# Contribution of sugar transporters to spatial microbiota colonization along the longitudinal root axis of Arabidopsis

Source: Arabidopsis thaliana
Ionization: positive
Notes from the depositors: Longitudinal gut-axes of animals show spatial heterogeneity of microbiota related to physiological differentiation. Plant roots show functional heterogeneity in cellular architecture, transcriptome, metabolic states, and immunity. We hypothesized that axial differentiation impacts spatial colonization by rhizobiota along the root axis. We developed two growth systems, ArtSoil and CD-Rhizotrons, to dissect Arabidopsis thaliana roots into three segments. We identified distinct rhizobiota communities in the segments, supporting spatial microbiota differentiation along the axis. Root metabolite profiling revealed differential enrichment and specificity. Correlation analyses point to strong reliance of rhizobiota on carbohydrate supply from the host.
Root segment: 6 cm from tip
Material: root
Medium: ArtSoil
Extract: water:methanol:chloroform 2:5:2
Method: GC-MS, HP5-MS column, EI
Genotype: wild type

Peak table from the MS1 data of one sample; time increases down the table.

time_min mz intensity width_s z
24.50 231.097 3.7e3 4 -
24.50 357.057 3.4e3 7 -
24.50 333.151 3.2e3 4 -
24.50 222.078 3.2e3 3 -
24.50 306.135 3.1e3 3 -
24.50 130.067 3.1e3 4 -
24.50 332.148 3.0e3 3 -
24.50 259.103 2.9e3 4 -
24.50 215.085 3.4e3 4 -
24.50 347.135 3.4e3 2 -
24.50 117.033 5.7e3 5 -
24.50 245.101 4.7e3 4 -
24.50 415.024 3.6e3 63 1
24.51 133.041 5.1e3 2 -
24.51 329.022 3.1e3 6 1
24.52 207.153 2.9e3 1 -
24.52 118.995 3.1e3 17 -
24.53 192.991 4.0e3 5 -
24.54 156.001 3.2e3 1 -
24.56 328.021 3.1e3 3 -
24.58 269.033 2.9e3 4 -
24.59 328.016 3.0e3 4 -
24.61 207.150 3.0e3 3 -
24.61 156.001 3.2e3 3 -
24.63 192.988 4.5e3 15 -
24.63 271.108 7.8e3 3 1
24.63 117.033 4.2e3 4 -
24.64 243.114 8.6e3 3 -
24.64 232.085 4.0e3 3 -
24.64 452.192 3.7e3 1 1
24.64 331.140 3.4e3 3 -
24.64 450.195 1.5e4 3 -
24.64 218.093 6.7e3 5 -
24.64 190.063 3.2e3 3 -
24.64 129.066 7.0e3 3 -
24.65 156.001 3.0e3 1 -
24.66 255.010 3.2e3 5 -
24.67 329.022 3.0e3 3 -
24.68 328.022 3.1e3 4 -
24.68 156.002 3.2e3 19 -
